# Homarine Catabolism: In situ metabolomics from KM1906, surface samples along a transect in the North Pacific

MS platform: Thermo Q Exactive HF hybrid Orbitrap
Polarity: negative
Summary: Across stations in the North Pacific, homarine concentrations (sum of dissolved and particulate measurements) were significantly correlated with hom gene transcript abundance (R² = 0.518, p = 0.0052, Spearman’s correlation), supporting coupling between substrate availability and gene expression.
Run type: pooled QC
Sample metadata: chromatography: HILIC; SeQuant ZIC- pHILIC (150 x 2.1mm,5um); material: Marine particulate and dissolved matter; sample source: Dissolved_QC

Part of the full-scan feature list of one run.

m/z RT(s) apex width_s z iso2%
226.010 128 3.6e5 5 - -
131.070 128 3.3e5 11 - -
121.028 129 5.1e5 5 - -
106.040 130 1.6e6 5 - -
83.024 130 5.7e5 8 - -
151.092 130 5.0e5 7 - -
109.040 130 3.3e5 5 - -
107.035 130 3.2e5 4 - -
135.044 131 6.6e6 5 1 -
157.086 131 7.0e5 10 1 -
173.081 132 5.7e5 6 - -
94.029 132 5.6e5 5 - -
91.021 132 1.6e7 5 1 4
137.076 132 2.2e6 4 1 -
74.990 132 1.7e6 5 - -
92.021 132 8.9e5 4 - -
173.118 132 5.5e5 6 1 -
93.000 132 5.3e5 5 - -
188.035 132 3.0e5 6 - -
144.045 132 3.0e5 5 - -
172.040 133 3.0e6 5 1 -
169.086 133 1.7e6 5 1 -
167.087 133 1.4e6 4 - -
237.124 133 1.1e6 5 1 -
136.070 133 9.1e5 4 - -
185.081 133 4.4e5 4 - -
223.954 133 3.8e5 5 - -
225.161 133 3.4e5 5 - -
221.956 133 3.1e5 5 - -
101.060 134 6.2e6 4 - -
138.019 134 4.9e6 5 1 -
94.029 134 2.3e6 4 1 -
143.071 134 1.2e6 6 1 -
159.102 134 9.4e5 4 - -
241.145 134 6.6e5 4 - -
171.066 134 3.8e5 5 - -
187.097 134 3.8e5 21 - -
159.079 134 3.0e5 3 - -
145.086 134 2.9e5 4 - -
312.171 136 3.5e5 13 - -
